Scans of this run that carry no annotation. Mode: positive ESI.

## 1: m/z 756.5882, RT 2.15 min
S over 30%: m/z 184.0797 / 756.5858

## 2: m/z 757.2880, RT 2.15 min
W up to 10%: m/z 185.0821
S over 30%: m/z 184.0797

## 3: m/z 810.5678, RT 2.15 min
W up to 10%: m/z 86.0977 / 186.0911 / 311.2745 / 730.5505 / 752.5670
M 10 to 30%: m/z 185.0879 / 262.0533 / 621.5110
S over 30%: m/z 184.0797 / 762.6282

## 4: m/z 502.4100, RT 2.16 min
M 10 to 30%: m/z 81.0744 / 93.0663 / 95.0892 / 113.1091 / 123.1172 / 133.1048 / 135.1131 / 153.9623 / 189.7880 / 191.1515 / 227.0648 / 252.8195 / 304.9737 / 361.2828 / 443.0999 / 443.2656 / 464.5406 / 475.1996 / 493.7183
S over 30%: m/z 60.0817 / 85.0316 / 482.5004

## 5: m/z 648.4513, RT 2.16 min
W up to 10%: m/z 58.9984 / 104.0880 / 168.1140 / 173.0366 / 210.1192 / 238.2733 / 262.8384 / 337.8532 / 373.1808 / 398.7440 / 425.7859 / 440.8250 / 441.8554 / 444.7671 / 445.8347 / 458.8394 / 540.0488 / 545.5889 / 549.1070 / 620.0081
M 10 to 30%: m/z 502.3840
S over 30%: m/z 184.0814

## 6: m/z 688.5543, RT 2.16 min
W up to 10%: m/z 44.9308 / 49.9112 / 50.8949 / 125.9369 / 158.0469 / 176.0817 / 199.1355 / 216.0540 / 237.2310 / 264.7946 / 271.7114 / 280.2773 / 304.2305 / 311.2667 / 345.9974 / 382.6746 / 452.3510 / 469.3723
M 10 to 30%: m/z 650.4786 / 688.5590
S over 30%: m/z 184.0795 / 547.4879

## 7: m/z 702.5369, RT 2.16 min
W up to 10%: m/z 86.0963 / 547.4912
S over 30%: m/z 184.0795 / 702.5394

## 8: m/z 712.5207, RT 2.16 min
W up to 10%: m/z 561.5193 / 643.2549 / 653.4534
M 10 to 30%: m/z 285.2471 / 712.5166
S over 30%: m/z 184.0833 / 571.4973 / 702.5506

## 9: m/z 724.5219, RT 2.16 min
M 10 to 30%: m/z 66.8909 / 77.1027 / 86.1015 / 103.8687 / 111.8928 / 130.0853 / 160.1475 / 186.0947 / 232.9366 / 241.1847 / 285.9596 / 299.2650 / 325.3471 / 329.9923 / 341.1366 / 342.8129 / 541.4410 / 665.4169
S over 30%: m/z 184.0795 / 185.0819 / 571.5074 / 583.5034

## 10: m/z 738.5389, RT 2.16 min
W up to 10%: m/z 311.2716 / 728.5491 / 738.5330
S over 30%: m/z 597.5154

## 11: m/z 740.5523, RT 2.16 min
W up to 10%: m/z 313.2857 / 681.4783
M 10 to 30%: m/z 740.5471
S over 30%: m/z 597.5154 / 599.5267

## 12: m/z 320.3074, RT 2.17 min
W up to 10%: m/z 42.0260 / 43.0572 / 44.0524 / 62.0607 / 69.0751 / 83.0835 / 86.9002 / 93.0839 / 112.0504 / 122.0731 / 123.0673 / 130.0724
M 10 to 30%: m/z 57.0713 / 71.0880 / 79.9395 / 85.1055 / 212.2431
S over 30%: m/z 58.0662 / 91.0531 / 228.2416 / 230.2589 / 320.3096

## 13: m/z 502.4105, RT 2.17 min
W up to 10%: m/z 81.0731 / 91.0558 / 105.0739 / 107.0917 / 109.0993 / 130.9651 / 133.0870 / 165.1317 / 227.1897 / 228.2331 / 240.0337 / 303.3193 / 313.3131 / 323.8684 / 331.2138 / 441.2618
M 10 to 30%: m/z 60.0817 / 67.0553 / 85.0316 / 121.1061 / 320.3146
S over 30%: m/z 502.4092

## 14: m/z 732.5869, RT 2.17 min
W up to 10%: m/z 730.5685
S over 30%: m/z 184.0814 / 732.5870

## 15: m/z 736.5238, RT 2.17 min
W up to 10%: m/z 595.5005
S over 30%: m/z 184.0795 / 732.5870

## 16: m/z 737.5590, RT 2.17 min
W up to 10%: m/z 185.0838 / 186.0870 / 311.2766 / 476.3369
M 10 to 30%: m/z 184.0795 / 595.4903
S over 30%: m/z 596.4955

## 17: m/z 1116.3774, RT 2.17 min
W up to 10%: m/z 215.0759 / 215.8681 / 216.9970 / 227.2215 / 315.9355 / 329.2448 / 361.8199 / 378.9229 / 380.9939 / 393.7922 / 403.3596 / 406.6744 / 409.7780
M 10 to 30%: m/z 157.1242 / 312.2742 / 336.8181 / 476.3338 / 737.5480 / 738.0443 / 998.7338 / 1057.3152
S over 30%: m/z 596.4990

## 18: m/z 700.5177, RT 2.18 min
W up to 10%: m/z 86.1003 / 146.9861 / 495.4625 / 517.4485 / 559.4866
S over 30%: m/z 184.0776 / 641.4492 / 700.5146

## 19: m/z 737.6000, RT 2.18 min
W up to 10%: m/z 185.0838 / 186.0832 / 311.2693 / 312.2693 / 450.3149 / 476.3217 / 477.3313 / 478.3513 / 595.5007 / 610.4293 / 623.4248 / 700.5333
M 10 to 30%: m/z 184.0795
S over 30%: m/z 596.4991

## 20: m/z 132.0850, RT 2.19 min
M 10 to 30%: m/z 49.9241 / 50.9120 / 53.0109 / 57.0331 / 69.9856 / 71.0134 / 72.0427
S over 30%: m/z 41.0253 / 43.0406 / 44.0506 / 59.0513 / 62.9307 / 68.0557 / 69.0774 / 74.9121 / 77.0411 / 86.0976 / 87.0483 / 104.0493 / 105.0653 / 115.0575 / 117.0697

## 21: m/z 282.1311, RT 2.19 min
W up to 10%: m/z 46.0502 / 59.0491 / 99.0840 / 124.0844 / 133.0497 / 134.1022 / 137.0740 / 138.0283 / 149.1047 / 152.0588 / 160.0871 / 164.1777 / 177.0641 / 192.2140 / 194.1987 / 194.8926 / 196.9522 / 223.9772 / 226.1446 / 270.1800
M 10 to 30%: m/z 136.0639
S over 30%: m/z 150.0793

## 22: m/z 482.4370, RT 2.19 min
S over 30%: m/z 44.0720 / 61.9479 / 85.0317 / 89.0580 / 93.9075 / 101.0295 / 108.9012 / 133.0870 / 136.0623 / 138.9545 / 150.0810 / 156.1393 / 233.2799 / 311.2841 / 321.3140 / 367.4232 / 377.7776 / 378.2066 / 399.3196 / 402.0174 / 427.9783 / 454.4249

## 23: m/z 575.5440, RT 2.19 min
M 10 to 30%: m/z 55.0563 / 57.0703 / 67.0565 / 93.0704 / 139.0655 / 149.1201 / 175.2045 / 186.1484 / 266.9809
S over 30%: m/z 81.0706 / 83.0886 / 95.0906 / 109.1125 / 111.1167 / 121.1030 / 123.1203 / 135.1197 / 137.1349 / 237.2354 / 265.2523 / 358.7257 / 482.4419

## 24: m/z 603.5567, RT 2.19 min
W up to 10%: m/z 58.9919 / 85.0641 / 109.1052 / 111.1211 / 121.9411 / 135.1148 / 283.2356 / 289.1221 / 358.6858 / 361.2428 / 361.8146 / 363.6722 / 414.1509 / 436.1372 / 461.7039 / 486.0974
M 10 to 30%: m/z 81.0718 / 121.1046 / 386.2902
S over 30%: m/z 265.2592 / 575.5261 / 603.5632

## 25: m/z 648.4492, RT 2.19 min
W up to 10%: m/z 98.9665 / 265.2660 / 363.4418 / 368.3208 / 370.8010 / 372.4373 / 373.9468 / 374.8551 / 427.0601 / 433.3768 / 436.9241 / 440.6953 / 494.3307 / 507.4083 / 511.0332 / 525.3073 / 554.2103 / 562.7357
M 10 to 30%: m/z 311.2742 / 603.5598
S over 30%: m/z 184.0776 / 648.4481

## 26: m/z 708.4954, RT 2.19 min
M 10 to 30%: m/z 185.0819 / 186.0832
S over 30%: m/z 184.0795

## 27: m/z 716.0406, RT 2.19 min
W up to 10%: m/z 574.5185
M 10 to 30%: m/z 708.5796
S over 30%: m/z 184.0757 / 575.5295

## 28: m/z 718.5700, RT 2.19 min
W up to 10%: m/z 577.5305
S over 30%: m/z 184.0795 / 718.5693

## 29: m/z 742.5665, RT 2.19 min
W up to 10%: m/z 577.5339
M 10 to 30%: m/z 683.4390
S over 30%: m/z 184.0795 / 601.5416 / 718.5656

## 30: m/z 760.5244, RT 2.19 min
W up to 10%: m/z 185.0838 / 601.5347 / 742.5106
S over 30%: m/z 184.0814

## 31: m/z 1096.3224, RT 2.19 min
M 10 to 30%: m/z 184.0795
S over 30%: m/z 760.6222

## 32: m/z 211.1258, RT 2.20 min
W up to 10%: m/z 59.0632 / 107.0627 / 110.0733 / 123.0815 / 124.0907 / 140.0917 / 148.1009 / 149.0911 / 150.0949 / 169.0795
M 10 to 30%: m/z 165.1228 / 211.1249
S over 30%: m/z 81.0466 / 122.0748 / 139.1037

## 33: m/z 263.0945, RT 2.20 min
W up to 10%: m/z 58.9963 / 77.0374 / 81.0466 / 86.9920 / 117.0607 / 122.0763 / 131.0731 / 139.1004 / 143.0766 / 144.0870 / 146.0302 / 159.0948 / 165.1138 / 173.0368
M 10 to 30%: m/z 100.0250 / 118.0679 / 130.0678 / 176.0596
S over 30%: m/z 86.0065 / 132.0144 / 158.0895 / 174.0403

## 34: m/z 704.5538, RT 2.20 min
S over 30%: m/z 184.0797 / 704.5532

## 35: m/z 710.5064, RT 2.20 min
S over 30%: m/z 184.0816 / 704.5532

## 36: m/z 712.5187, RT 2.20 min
W up to 10%: m/z 86.0964 / 285.2617 / 304.2725 / 529.4581 / 669.4805 / 710.5269
M 10 to 30%: m/z 184.0759 / 569.4772 / 653.4542
S over 30%: m/z 571.4946 / 712.5250

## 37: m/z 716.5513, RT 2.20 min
W up to 10%: m/z 184.0778 / 716.5484
S over 30%: m/z 575.5266

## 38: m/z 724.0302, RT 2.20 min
W up to 10%: m/z 184.0778 / 665.4539 / 716.5484
M 10 to 30%: m/z 724.0316
S over 30%: m/z 575.5266

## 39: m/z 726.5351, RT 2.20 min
W up to 10%: m/z 86.0977 / 146.9845 / 184.0759 / 521.4849 / 543.4645 / 724.5422
M 10 to 30%: m/z 667.4603
S over 30%: m/z 726.5371

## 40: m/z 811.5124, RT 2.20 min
W up to 10%: m/z 184.0778 / 543.4677 / 811.5162
M 10 to 30%: m/z 667.4639
S over 30%: m/z 726.5333

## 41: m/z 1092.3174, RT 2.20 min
M 10 to 30%: m/z 49.0266 / 75.8811 / 116.0123 / 124.0250 / 237.2897 / 304.2897 / 369.8061 / 404.7811 / 409.2040 / 450.2080 / 529.4355 / 555.8662
S over 30%: m/z 184.0816 / 726.5447 / 727.5299 / 728.5462 / 752.5553 / 753.5619 / 754.5807 / 811.5603 / 811.6644 / 1092.3273

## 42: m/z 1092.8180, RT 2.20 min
M 10 to 30%: m/z 46.9963 / 69.9316 / 187.2316 / 327.1523 / 343.3495 / 384.8252 / 387.4294 / 501.0153 / 527.2163 / 547.9326 / 558.4969 / 626.7212 / 637.1431 / 676.2575 / 678.5436 / 700.4818
S over 30%: m/z 726.5447 / 727.5527 / 728.5576 / 752.5515 / 753.5812 / 754.5730

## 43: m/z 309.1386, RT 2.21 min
M 10 to 30%: m/z 59.0611 / 61.0113 / 74.0099 / 77.0387 / 91.0533 / 100.0503 / 101.0494 / 102.0365 / 113.0136 / 116.0714 / 129.9203 / 136.0804 / 139.0872 / 160.0943 / 164.0609 / 177.1110 / 203.8316 / 253.0925 / 263.1418 / 292.0691
S over 30%: m/z 128.0545 / 174.0699

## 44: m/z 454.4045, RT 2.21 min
W up to 10%: m/z 57.0555 / 60.0785 / 120.0845 / 150.9467 / 212.2168 / 213.7941 / 254.0727 / 282.0144 / 283.3234 / 284.1614 / 285.1359 / 285.3567 / 323.1483 / 326.1363 / 341.8044 / 349.0054 / 359.1094 / 395.3420 / 400.3963
M 10 to 30%: m/z 144.1039
S over 30%: m/z 85.0304 / 454.4073

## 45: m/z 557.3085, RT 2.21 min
W up to 10%: m/z 67.0589 / 79.0574 / 81.0782 / 81.9767 / 83.9930 / 85.0317 / 103.0398 / 109.1038 / 111.0812
M 10 to 30%: m/z 98.9862 / 105.0683 / 119.0902 / 129.0568 / 145.1078 / 155.0263 / 173.0276 / 185.1356 / 227.1858 / 293.2423 / 311.2447 / 454.3924
S over 30%: m/z 385.2857

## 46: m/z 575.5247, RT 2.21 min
W up to 10%: m/z 59.0470 / 69.0716 / 78.0311 / 79.0562 / 81.0770 / 93.0705 / 95.0879 / 107.0874 / 109.1009 / 111.1182 / 121.1124 / 123.1189 / 125.1261 / 137.0971 / 147.1259
M 10 to 30%: m/z 83.0874 / 97.1034 / 135.1198 / 237.2248 / 385.2885 / 386.2960
S over 30%: m/z 575.5300

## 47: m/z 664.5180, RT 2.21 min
W up to 10%: m/z 86.1016 / 185.0802 / 386.2794 / 523.4894 / 551.3559 / 552.3430 / 575.5199 / 607.4230 / 608.4279
S over 30%: m/z 184.0797 / 664.5081

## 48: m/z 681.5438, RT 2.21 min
W up to 10%: m/z 187.0874 / 608.4175 / 664.5081
S over 30%: m/z 184.0778 / 185.0840 / 186.0796 / 681.5488

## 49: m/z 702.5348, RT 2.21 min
W up to 10%: m/z 549.5062 / 690.5267
M 10 to 30%: m/z 561.5100
S over 30%: m/z 184.0816 / 702.5365

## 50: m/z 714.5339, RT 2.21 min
W up to 10%: m/z 531.4553 / 561.5034
M 10 to 30%: m/z 184.0778 / 655.4568
S over 30%: m/z 573.5089 / 702.5328 / 714.5334

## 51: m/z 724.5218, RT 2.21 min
W up to 10%: m/z 86.1003 / 450.3273 / 476.3252 / 531.4714 / 541.4612 / 583.5041 / 597.4096 / 610.4229 / 681.4754
M 10 to 30%: m/z 184.0759 / 655.4640 / 665.4431
S over 30%: m/z 573.5055 / 714.5296 / 724.5195

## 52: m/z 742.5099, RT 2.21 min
W up to 10%: m/z 86.0990 / 184.0797 / 450.3213 / 521.4752 / 521.8411 / 559.4405 / 583.4838 / 665.4322 / 724.5233 / 726.5220 / 728.5424 / 730.5618 / 732.5955
M 10 to 30%: m/z 162.9611
S over 30%: m/z 601.5388 / 683.4433 / 742.5151

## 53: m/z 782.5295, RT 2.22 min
W up to 10%: m/z 185.0744 / 641.5388 / 723.5325 / 741.4738 / 780.1692
M 10 to 30%: m/z 601.5353 / 683.4323
S over 30%: m/z 184.0797 / 262.0646 / 742.5036

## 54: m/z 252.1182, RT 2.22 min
W up to 10%: m/z 99.0478 / 117.0578 / 119.0397
S over 30%: m/z 136.0675

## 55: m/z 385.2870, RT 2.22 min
W up to 10%: m/z 55.0637 / 57.0375 / 59.0504 / 67.0601 / 77.0425 / 103.0570 / 107.0861 / 112.0760 / 117.0699 / 145.1080 / 147.0835 / 164.1043 / 174.1388 / 295.2219
M 10 to 30%: m/z 79.0550 / 81.0733 / 91.0561 / 93.0774 / 105.0713 / 131.0941 / 293.1849
S over 30%: m/z 136.0675

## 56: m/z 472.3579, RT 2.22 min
W up to 10%: m/z 46.9011 / 50.0136 / 60.0840 / 79.0550 / 81.0733 / 91.0534 / 93.0733 / 95.0867 / 101.0255 / 105.0727 / 107.0861 / 121.1017 / 131.0877 / 133.1051 / 135.0873 / 145.0995 / 151.8530 / 155.0300
M 10 to 30%: m/z 67.0555 / 297.1277
S over 30%: m/z 85.0331 / 472.3621

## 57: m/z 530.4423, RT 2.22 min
W up to 10%: m/z 60.0829 / 81.0733 / 86.0796 / 88.8806 / 93.0733 / 95.0853 / 103.0413 / 107.0876 / 108.0350 / 109.1039 / 121.1017 / 131.0861 / 147.1176 / 163.1623 / 175.1603 / 183.0802 / 203.1903 / 252.1234 / 472.3651 / 509.0157
M 10 to 30%: m/z 85.0293
S over 30%: m/z 530.4424

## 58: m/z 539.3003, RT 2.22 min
M 10 to 30%: m/z 133.0986 / 135.0857 / 147.0682 / 161.0990 / 163.1246 / 175.1473 / 181.1401 / 183.1696 / 184.0742 / 196.7692
S over 30%: m/z 155.0143 / 211.1517 / 269.2366 / 282.0667 / 283.0589 / 284.0741 / 311.2526 / 367.3405 / 385.2945 / 506.1313 / 521.3090 / 530.4489

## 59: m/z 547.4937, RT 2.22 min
W up to 10%: m/z 67.0566 / 80.0226 / 81.0733 / 83.0939 / 85.1018 / 93.0693 / 95.0853 / 97.1008 / 107.0948 / 109.1025 / 113.0182 / 115.9852 / 121.1064 / 123.1206 / 127.1181 / 135.1216 / 140.1135 / 149.1342 / 153.1320 / 311.2476
M 10 to 30%: m/z 237.2316
S over 30%: m/z 547.4893

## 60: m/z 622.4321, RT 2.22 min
W up to 10%: m/z 71.0289 / 100.1320 / 109.0981 / 120.8498 / 135.1804 / 136.8736 / 158.0155 / 184.9065 / 204.9128 / 219.2121 / 237.2316 / 251.0646 / 258.8104 / 274.7110 / 302.3418 / 311.8603 / 357.9098 / 361.8555 / 377.1177 / 384.1974
M 10 to 30%: m/z 547.4958
S over 30%: m/z 184.0742

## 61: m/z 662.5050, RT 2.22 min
W up to 10%: m/z 41.0290 / 78.0734 / 93.0747 / 137.8636 / 167.0356 / 229.1603 / 311.2749 / 316.9463 / 322.3333 / 339.2996 / 364.1020 / 426.2773 / 515.7917 / 519.4656 / 520.4590 / 541.8217 / 575.3959 / 595.2586 / 627.4434
M 10 to 30%: m/z 622.4371
S over 30%: m/z 184.0799 / 521.4791

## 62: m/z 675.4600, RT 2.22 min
W up to 10%: m/z 86.1018 / 185.0824 / 533.4990 / 534.4863
M 10 to 30%: m/z 521.4727
S over 30%: m/z 184.0761 / 675.4619

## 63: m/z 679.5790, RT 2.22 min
M 10 to 30%: m/z 185.0824
S over 30%: m/z 184.0799

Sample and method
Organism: Homo sapiens
Acquired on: ABI Sciex 6600 TripleTOF
Material: breast cancer cells
Genotype: wild type
Strain: MCF-7
Run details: chromatography: Reversed phase; ACQUITY UPLC BEH Amide (100 x 2.1mm,1.7um)
Study: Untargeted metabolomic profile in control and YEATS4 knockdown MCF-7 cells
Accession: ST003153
